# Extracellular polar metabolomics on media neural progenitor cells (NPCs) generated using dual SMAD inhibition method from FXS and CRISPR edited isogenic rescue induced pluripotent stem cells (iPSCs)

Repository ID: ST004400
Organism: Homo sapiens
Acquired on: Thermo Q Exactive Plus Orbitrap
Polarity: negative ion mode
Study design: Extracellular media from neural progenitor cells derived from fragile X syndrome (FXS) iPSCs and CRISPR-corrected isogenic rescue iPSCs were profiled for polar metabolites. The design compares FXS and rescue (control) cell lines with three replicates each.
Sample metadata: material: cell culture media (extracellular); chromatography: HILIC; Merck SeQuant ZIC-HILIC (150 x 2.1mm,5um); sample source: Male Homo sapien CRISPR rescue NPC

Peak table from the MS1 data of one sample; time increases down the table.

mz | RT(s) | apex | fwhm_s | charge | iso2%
125.899 | 239 | 6.3e4 | 6 | - | -
105.935 | 239 | 6.1e4 | 10 | - | -
115.039 | 241 | 3.4e5 | 132 | - | -
138.019 | 241 | 1.4e5 | 119 | - | -
172.051 | 241 | 1.1e5 | 7 | - | -
217.073 | 241 | 1.0e5 | 34 | - | -
157.013 | 241 | 9.5e4 | 10 | - | -
115.029 | 241 | 9.1e4 | 7 | - | -
180.077 | 241 | 9.1e4 | 14 | - | -
164.034 | 241 | 8.9e4 | 36 | - | -
215.093 | 241 | 8.5e4 | 7 | - | -
143.070 | 241 | 8.2e4 | 37 | - | -
170.081 | 241 | 8.1e4 | 34 | - | -
146.046 | 241 | 7.6e4 | 23 | - | -
220.084 | 241 | 7.4e4 | 7 | - | -
144.019 | 241 | 7.0e4 | 10 | - | -
122.060 | 241 | 6.7e4 | 7 | - | -
181.051 | 241 | 6.7e4 | 10 | - | -
219.088 | 241 | 6.7e4 | 12 | - | -
174.041 | 241 | 6.5e4 | 9 | - | -
96.968 | 241 | 6.2e4 | 9 | - | -
179.034 | 241 | 6.2e4 | 7 | - | -
233.104 | 241 | 5.8e4 | 10 | - | -
128.941 | 242 | 2.7e5 | 12 | - | -
130.938 | 242 | 7.9e4 | 9 | - | -
103.002 | 243 | 6.1e4 | 12 | - | -
174.961 | 245 | 8.9e4 | 62 | - | -
74.992 | 245 | 8.1e4 | 7 | - | -
96.976 | 246 | 3.9e5 | 99 | - | -
140.034 | 246 | 1.2e5 | 63 | - | -
181.071 | 246 | 6.7e4 | 39 | - | -
149.994 | 246 | 6.3e4 | 10 | - | -
139.974 | 248 | 6.9e4 | 33 | - | -
94.982 | 248 | 6.8e4 | 10 | - | -
120.995 | 251 | 4.4e5 | 85 | - | -
180.033 | 251 | 2.7e5 | 83 | - | -
200.002 | 251 | 1.3e5 | 16 | - | -
195.905 | 251 | 1.3e5 | 80 | - | -
210.931 | 251 | 1.2e5 | 69 | - | -
179.034 | 251 | 6.6e4 | 19 | - | -
117.055 | 251 | 6.1e4 | 13 | - | -
142.022 | 251 | 6.1e4 | 9 | - | -
166.017 | 252 | 1.8e5 | 40 | - | -
79.956 | 252 | 1.4e5 | 10 | - | -
186.041 | 252 | 7.2e4 | 19 | - | -
130.035 | 252 | 7.0e4 | 6 | - | -
116.024 | 254 | 2.9e5 | 9 | - | -
89.013 | 254 | 2.8e5 | 10 | - | -
155.035 | 254 | 2.3e5 | 9 | - | -
147.030 | 254 | 2.1e5 | 9 | - | -
172.051 | 254 | 1.3e5 | 7 | - | -
176.082 | 254 | 1.3e5 | 7 | - | -
117.045 | 254 | 1.1e5 | 9 | - | -
137.046 | 254 | 9.9e4 | 7 | - | -
122.071 | 254 | 9.5e4 | 10 | - | -
219.088 | 254 | 8.8e4 | 9 | - | -
97.003 | 254 | 8.7e4 | 13 | - | -
140.045 | 254 | 8.6e4 | 6 | - | -
114.935 | 254 | 8.4e4 | 6 | - | -
187.098 | 254 | 8.1e4 | 24 | - | -
149.082 | 254 | 7.4e4 | 6 | - | -
250.085 | 254 | 6.6e4 | 4 | - | -
394.066 | 254 | 1.1e5 | 21 | 1 | -
80.915 | 255 | 1.5e5 | 19 | - | -
146.024 | 255 | 1.3e5 | 120 | - | -
472.044 | 255 | 7.4e4 | 24 | 1 | 18
277.018 | 255 | 6.5e4 | 11 | - | -
248.582 | 255 | 5.9e4 | 9 | - | -
96.976 | 256 | 3.9e5 | 14 | - | -
182.046 | 256 | 1.6e5 | 11 | - | -
213.078 | 256 | 1.3e5 | 32 | - | -
115.014 | 256 | 1.1e5 | 7 | - | -
282.111 | 256 | 1.0e5 | 11 | - | -
74.992 | 256 | 1.0e5 | 10 | - | -
79.029 | 256 | 7.8e4 | 9 | - | -
238.084 | 256 | 7.7e4 | 9 | - | -
162.893 | 258 | 3.0e5 | 16 | - | -
222.097 | 258 | 1.5e5 | 18 | - | -
78.918 | 258 | 1.2e5 | 19 | - | -
235.953 | 258 | 7.8e4 | 11 | - | -
154.050 | 258 | 6.7e4 | 16 | - | -
260.094 | 258 | 5.7e4 | 17 | - | -
360.072 | 259 | 1.5e5 | 11 | 1 | -
94.941 | 259 | 7.7e4 | 9 | - | -
143.070 | 259 | 7.6e4 | 7 | - | -
281.100 | 259 | 6.1e4 | 3 | - | -
160.896 | 261 | 2.9e5 | 16 | - | -
94.967 | 261 | 1.5e5 | 10 | - | -
132.011 | 261 | 1.4e5 | 11 | - | -
103.998 | 261 | 1.1e5 | 90 | - | -
114.935 | 261 | 7.1e4 | 10 | - | -
224.005 | 261 | 6.1e4 | 11 | - | -
207.012 | 261 | 5.7e4 | 6 | - | -
362.919 | 261 | 7.5e4 | 7 | - | -
120.900 | 262 | 3.6e5 | 16 | - | -
143.975 | 262 | 2.7e5 | 11 | - | -
112.970 | 262 | 1.8e5 | 11 | - | -
92.969 | 262 | 1.5e5 | 14 | - | -
99.985 | 262 | 1.2e5 | 11 | - | -
95.951 | 262 | 1.0e5 | 7 | - | -
164.890 | 262 | 9.6e4 | 11 | - | -
157.086 | 262 | 7.7e4 | 6 | - | -
129.935 | 262 | 6.9e4 | 6 | - | -
192.077 | 262 | 6.7e4 | 6 | - | -
142.022 | 262 | 6.4e4 | 7 | - | -
88.039 | 264 | 5.0e5 | 60 | - | -
92.979 | 264 | 1.3e5 | 11 | - | -
234.932 | 264 | 6.3e4 | 4 | - | -
249.055 | 265 | 8.7e4 | 19 | - | -
155.001 | 265 | 8.4e4 | 11 | - | -
103.002 | 265 | 5.8e4 | 6 | - | -
79.956 | 266 | 1.8e5 | 29 | - | -
220.107 | 266 | 1.5e5 | 10 | - | -
123.019 | 268 | 3.8e5 | 14 | - | -
147.030 | 268 | 2.3e5 | 13 | - | -
100.003 | 268 | 1.9e5 | 4 | - | -
162.030 | 268 | 1.9e5 | 36 | - | -
115.050 | 268 | 1.5e5 | 27 | - | -
172.070 | 268 | 1.4e5 | 20 | - | -
178.073 | 268 | 1.3e5 | 9 | - | -
136.014 | 268 | 1.3e5 | 43 | - | -
244.084 | 268 | 1.3e5 | 7 | - | -
93.044 | 268 | 1.1e5 | 11 | - | -
219.088 | 268 | 1.0e5 | 19 | - | -
96.044 | 268 | 1.0e5 | 26 | - | -
146.045 | 268 | 1.0e5 | 19 | - | -
192.052 | 268 | 9.3e4 | 23 | - | -
231.100 | 268 | 8.8e4 | 10 | - | -
139.014 | 268 | 8.3e4 | 6 | - | -
157.013 | 268 | 8.2e4 | 23 | - | -
155.070 | 268 | 8.0e4 | 7 | - | -
220.084 | 268 | 7.7e4 | 4 | - | -
84.044 | 268 | 7.2e4 | 10 | - | -
247.095 | 268 | 6.2e4 | 4 | - | -
280.095 | 268 | 6.0e4 | 4 | - | -
106.980 | 269 | 6.9e5 | 69 | - | -
88.039 | 269 | 6.5e5 | 59 | - | -
470.047 | 269 | 2.5e5 | 17 | 1 | -
124.006 | 269 | 1.4e5 | 14 | - | -
240.085 | 269 | 1.3e5 | 11 | - | -
134.972 | 269 | 7.5e4 | 14 | - | -
437.215 | 270 | 2.4e5 | 12 | 1 | -
322.077 | 270 | 7.4e4 | 17 | - | -
392.069 | 271 | 5.9e5 | 17 | 1 | -
146.081 | 271 | 2.4e5 | 19 | - | -
188.111 | 271 | 9.4e4 | 33 | - | -
168.049 | 271 | 8.4e4 | 27 | - | -
452.036 | 271 | 7.6e4 | 19 | - | -
76.003 | 272 | 3.3e5 | 12 | - | -
110.043 | 272 | 2.1e5 | 26 | - | -
164.082 | 272 | 2.0e5 | 40 | - | -
177.041 | 272 | 1.7e5 | 19 | - | -
116.034 | 272 | 1.7e5 | 96 | - | -
172.051 | 272 | 1.4e5 | 7 | - | -
97.003 | 272 | 1.4e5 | 12 | - | -
94.040 | 272 | 1.4e5 | 9 | - | -
189.041 | 272 | 1.3e5 | 9 | - | -
170.046 | 272 | 1.2e5 | 14 | - | -
171.077 | 272 | 1.2e5 | 33 | - | -
123.030 | 272 | 1.1e5 | 7 | - | -
84.027 | 272 | 9.6e4 | 13 | - | -
155.045 | 272 | 9.5e4 | 22 | - | -
254.016 | 272 | 8.7e4 | 15 | - | -
221.068 | 272 | 8.5e4 | 4 | - | -
127.003 | 272 | 8.1e4 | 20 | - | -
117.055 | 272 | 7.5e4 | 7 | - | -
206.046 | 272 | 6.9e4 | 10 | - | -
243.081 | 274 | 1.8e5 | 17 | - | -
176.082 | 274 | 1.7e5 | 16 | - | -
141.066 | 274 | 1.0e5 | 46 | - | -
117.045 | 274 | 8.7e4 | 9 | - | -
181.071 | 274 | 7.9e4 | 9 | - | -
220.083 | 274 | 6.7e4 | 6 | - | -
251.079 | 274 | 6.5e4 | 16 | - | -
259.095 | 274 | 5.8e4 | 30 | - | -
144.102 | 275 | 1.3e5 | 11 | - | -
212.057 | 275 | 9.8e4 | 19 | - | -
179.034 | 275 | 6.8e4 | 14 | - | -
326.125 | 275 | 6.2e4 | 27 | - | -
84.950 | 276 | 5.0e5 | 12 | - | -
112.050 | 276 | 2.2e5 | 56 | - | -
182.046 | 276 | 1.5e5 | 33 | - | -
104.024 | 276 | 1.4e5 | 7 | - | -
144.019 | 276 | 9.9e4 | 7 | - | -
137.071 | 276 | 9.8e4 | 7 | - | -
190.036 | 278 | 2.0e5 | 24 | - | -
99.044 | 278 | 1.1e5 | 70 | - | -
174.961 | 278 | 7.0e4 | 16 | - | -
167.045 | 278 | 6.2e4 | 9 | - | -
166.017 | 281 | 5.6e5 | 16 | - | -
100.984 | 281 | 9.6e4 | 56 | - | -
190.017 | 281 | 8.8e4 | 11 | - | -
281.108 | 281 | 7.6e4 | 52 | - | -
206.046 | 281 | 7.1e4 | 7 | - | -
94.992 | 282 | 1.4e5 | 86 | - | -
136.998 | 282 | 1.1e5 | 99 | - | -
94.982 | 282 | 7.0e4 | 11 | - | -
91.021 | 284 | 2.3e5 | 129 | - | -
170.081 | 284 | 8.9e4 | 23 | - | -
215.056 | 284 | 7.2e4 | 6 | - | -
120.065 | 285 | 5.8e5 | 94 | - | -
142.040 | 285 | 1.9e5 | 6 | - | -
147.030 | 285 | 1.8e5 | 6 | - | -
130.050 | 285 | 1.5e5 | 49 | - | -
213.078 | 285 | 1.4e5 | 49 | - | -
172.051 | 285 | 1.3e5 | 7 | - | -
181.050 | 285 | 1.2e5 | 29 | - | -
192.077 | 285 | 1.1e5 | 7 | - | -
171.102 | 285 | 1.1e5 | 42 | - | -
149.071 | 285 | 8.6e4 | 7 | - | -
119.043 | 285 | 8.2e4 | 9 | - | -
257.079 | 285 | 7.4e4 | 7 | - | -
143.070 | 285 | 7.2e4 | 13 | - | -
462.174 | 285 | 6.4e4 | 10 | - | -
154.050 | 285 | 6.3e4 | 17 | - | -
236.093 | 285 | 5.8e4 | 29 | - | -
343.073 | 285 | 2.0e5 | 17 | - | -
137.071 | 287 | 1.1e5 | 27 | - | -
164.063 | 287 | 9.6e4 | 11 | - | -
243.062 | 288 | 6.9e5 | 15 | 1 | -
179.055 | 288 | 2.7e5 | 130 | - | -
238.128 | 288 | 1.4e5 | 52 | - | -
306.058 | 288 | 1.3e5 | 13 | - | -
352.136 | 288 | 1.1e5 | 19 | - | -
164.057 | 288 | 1.0e5 | 27 | - | -
281.036 | 288 | 1.0e5 | 14 | - | -
178.072 | 288 | 9.8e4 | 16 | - | -
229.072 | 288 | 8.3e4 | 20 | - | -
199.098 | 288 | 6.2e4 | 6 | - | -
408.141 | 288 | 5.3e5 | 11 | 1 | 2
279.039 | 289 | 2.9e5 | 14 | - | -
339.038 | 289 | 2.8e5 | 17 | 1 | -
196.028 | 289 | 1.6e5 | 16 | - | -
172.070 | 289 | 1.3e5 | 27 | - | -
220.083 | 289 | 7.3e4 | 9 | - | -
115.002 | 291 | 5.4e5 | 156 | - | -
192.066 | 291 | 2.0e5 | 14 | - | -
416.015 | 291 | 1.9e5 | 17 | - | -
340.033 | 291 | 1.4e5 | 17 | 1 | -
204.063 | 291 | 1.4e5 | 21 | - | -
226.109 | 291 | 1.2e5 | 17 | - | -
165.067 | 291 | 1.2e5 | 13 | - | -
215.068 | 291 | 1.0e5 | 14 | - | -
219.088 | 291 | 1.0e5 | 13 | - | -
139.039 | 291 | 9.7e4 | 34 | - | -
227.068 | 291 | 9.3e4 | 14 | - | -
138.055 | 291 | 9.0e4 | 39 | - | -
150.055 | 291 | 8.9e4 | 39 | - | -
72.008 | 291 | 8.8e4 | 14 | - | -
268.095 | 291 | 7.7e4 | 11 | - | -
157.013 | 291 | 7.3e4 | 17 | - | -
351.133 | 291 | 5.4e5 | 20 | - | -
180.066 | 292 | 2.5e5 | 19 | - | -
398.004 | 292 | 1.1e5 | 17 | - | -
375.160 | 292 | 8.8e4 | 23 | - | -
103.002 | 292 | 7.8e4 | 7 | - | -
123.030 | 292 | 7.5e4 | 11 | - | -
96.968 | 292 | 7.1e4 | 23 | - | -
431.169 | 292 | 9.1e4 | 17 | - | -
139.006 | 294 | 2.2e5 | 110 | - | -
176.057 | 294 | 2.1e5 | 70 | - | -
116.070 | 294 | 1.6e5 | 123 | - | -
197.082 | 294 | 1.3e5 | 13 | - | -
166.075 | 294 | 1.1e5 | 14 | - | -
122.054 | 294 | 1.1e5 | 14 | - | -
133.991 | 294 | 1.0e5 | 43 | - | -
155.045 | 294 | 9.9e4 | 7 | - | -
153.055 | 294 | 9.2e4 | 13 | - | -
155.070 | 294 | 8.9e4 | 23 | - | -
207.088 | 294 | 8.6e4 | 7 | - | -
93.044 | 294 | 8.4e4 | 16 | - | -
197.057 | 294 | 8.1e4 | 6 | - | -
149.054 | 294 | 7.8e4 | 10 | - | -
157.086 | 294 | 7.7e4 | 20 | - | -
271.095 | 294 | 7.0e4 | 10 | - | -
236.105 | 294 | 6.1e4 | 153 | - | -
244.120 | 294 | 6.1e4 | 34 | - | -
256.084 | 294 | 5.9e4 | 13 | - | -
360.019 | 294 | 6.1e4 | 21 | - | -
169.097 | 295 | 3.1e5 | 120 | - | -
172.051 | 295 | 1.1e5 | 7 | - | -
76.011 | 295 | 9.0e4 | 14 | - | -
167.045 | 295 | 6.7e4 | 13 | - | -
84.027 | 295 | 5.8e4 | 6 | - | -
80.964 | 297 | 7.4e5 | 47 | - | -
115.014 | 297 | 9.9e4 | 11 | - | -
114.935 | 297 | 7.6e4 | 16 | - | -
104.024 | 297 | 7.3e4 | 6 | - | -
192.087 | 298 | 7.5e5 | 42 | - | -
170.996 | 298 | 5.6e5 | 147 | - | -
295.082 | 298 | 2.2e5 | 17 | 1 | -
202.108 | 298 | 1.3e5 | 23 | - | -
140.071 | 298 | 1.2e5 | 49 | - | -
136.990 | 298 | 1.1e5 | 16 | - | -
170.081 | 298 | 8.3e4 | 7 | - | -
164.034 | 298 | 7.1e4 | 11 | - | -
154.959 | 298 | 6.9e4 | 6 | - | -
411.090 | 298 | 6.0e4 | 145 | - | -
176.071 | 299 | 6.3e4 | 10 | - | -
233.924 | 301 | 2.5e5 | 25 | - | -
292.140 | 301 | 2.2e5 | 19 | - | -
234.921 | 301 | 1.6e5 | 37 | - | -
210.931 | 301 | 1.3e5 | 39 | - | -
195.905 | 301 | 9.6e4 | 24 | - | -
154.050 | 301 | 7.1e4 | 10 | - | -
267.066 | 301 | 3.2e5 | 21 | 1 | -
146.054 | 302 | 2.3e5 | 29 | - | -
150.041 | 302 | 1.3e5 | 122 | - | -
182.046 | 302 | 1.1e5 | 10 | - | -
137.986 | 302 | 9.9e4 | 11 | - | -
115.050 | 302 | 9.8e4 | 16 | - | -
197.082 | 302 | 9.0e4 | 11 | - | -
96.968 | 302 | 7.5e4 | 6 | - | -
220.083 | 302 | 7.0e4 | 7 | - | -
343.063 | 302 | 6.6e4 | 34 | - | -
353.049 | 302 | 2.0e5 | 6 | - | -
135.030 | 304 | 7.0e5 | 23 | - | -
86.023 | 304 | 5.8e5 | 16 | - | -
74.023 | 304 | 5.6e5 | 120 | - | -
95.024 | 304 | 5.5e5 | 30 | - | -
149.046 | 304 | 5.4e5 | 29 | - | -
138.066 | 304 | 4.6e5 | 7 | - | -
94.003 | 304 | 3.8e5 | 7 | - | -
108.055 | 304 | 3.4e5 | 30 | - | -
138.030 | 304 | 2.8e5 | 10 | - | -
160.061 | 304 | 2.7e5 | 36 | - | -
174.066 | 304 | 2.6e5 | 30 | - | -
156.943 | 304 | 2.2e5 | 23 | - | -
140.045 | 304 | 2.0e5 | 9 | - | -
123.044 | 304 | 2.0e5 | 127 | - | -
151.061 | 304 | 1.8e5 | 10 | - | -
94.992 | 304 | 1.8e5 | 20 | - | -
176.046 | 304 | 1.7e5 | 21 | - | -
98.035 | 304 | 1.7e5 | 9 | - | -
137.939 | 304 | 1.6e5 | 123 | - | -
205.072 | 304 | 1.5e5 | 10 | - | -
201.089 | 304 | 1.4e5 | 21 | - | -
137.046 | 304 | 1.3e5 | 20 | - | -
79.029 | 304 | 1.3e5 | 7 | - | -
180.077 | 304 | 1.3e5 | 9 | - | -
140.034 | 304 | 1.3e5 | 54 | - | -
108.032 | 304 | 1.2e5 | 39 | - | -
122.071 | 304 | 1.2e5 | 30 | - | -
136.014 | 304 | 1.2e5 | 30 | - | -
165.041 | 304 | 1.2e5 | 7 | - | -
187.098 | 304 | 1.1e5 | 14 | - | -
119.043 | 304 | 1.1e5 | 11 | - | -
149.054 | 304 | 9.4e4 | 11 | - | -
174.041 | 304 | 9.0e4 | 10 | - | -
207.088 | 304 | 9.0e4 | 7 | - | -
160.070 | 304 | 8.7e4 | 16 | - | -
238.084 | 304 | 7.9e4 | 6 | - | -
153.066 | 304 | 7.3e4 | 29 | - | -
186.041 | 304 | 7.0e4 | 10 | - | -
114.935 | 304 | 6.2e4 | 6 | - | -
140.985 | 304 | 5.9e4 | 6 | - | -
292.892 | 307 | 6.2e5 | 17 | - | -
174.954 | 307 | 5.3e5 | 20 | - | -
135.944 | 307 | 4.0e5 | 125 | - | -
251.107 | 307 | 3.9e5 | 15 | 1 | 11
155.946 | 307 | 3.8e5 | 17 | - | -
406.903 | 307 | 2.5e5 | 53 | - | -
253.032 | 307 | 2.1e5 | 23 | 1 | -
286.912 | 307 | 1.8e5 | 27 | - | -
370.869 | 307 | 1.2e5 | 17 | 1 | 18
94.975 | 307 | 1.2e5 | 6 | - | -
114.055 | 307 | 1.1e5 | 116 | - | -
311.902 | 307 | 1.0e5 | 17 | - | -
294.888 | 307 | 9.8e4 | 17 | - | -
168.049 | 307 | 8.8e4 | 11 | - | -
219.088 | 307 | 8.5e4 | 9 | - | -
181.071 | 307 | 7.2e4 | 9 | - | -
71.012 | 308 | 4.5e5 | 54 | - | -
310.902 | 308 | 3.5e5 | 19 | - | -
208.934 | 308 | 3.3e5 | 89 | - | -
194.939 | 308 | 2.3e5 | 20 | - | -
158.958 | 308 | 1.9e5 | 10 | - | -
105.018 | 308 | 1.4e5 | 122 | - | -
192.997 | 308 | 1.0e5 | 6 | - | -
287.990 | 308 | 8.9e4 | 10 | - | -
425.036 | 308 | 7.8e4 | 9 | - | -
127.938 | 308 | 7.7e4 | 11 | - | -
170.081 | 308 | 7.5e4 | 6 | - | -
204.052 | 308 | 6.4e4 | 10 | - | -
154.086 | 308 | 6.2e4 | 9 | - | -
288.986 | 308 | 2.8e5 | 10 | - | -
293.891 | 308 | 1.3e5 | 17 | 1 | 10
270.976 | 309 | 5.4e5 | 10 | - | -
171.102 | 309 | 1.2e5 | 10 | - | -
269.979 | 309 | 1.1e5 | 10 | - | -
76.011 | 309 | 9.2e4 | 6 | - | -
312.899 | 309 | 6.3e4 | 17 | - | -
221.012 | 311 | 3.7e5 | 9 | 1 | -
89.018 | 311 | 3.4e5 | 7 | - | -
89.015 | 311 | 3.1e5 | 6 | - | -
89.029 | 311 | 2.1e5 | 9 | - | -
129.091 | 311 | 2.0e5 | 129 | - | -
89.029 | 311 | 1.8e5 | 11 | - | -
121.028 | 311 | 1.7e5 | 49 | - | -
144.065 | 311 | 1.2e5 | 29 | - | -
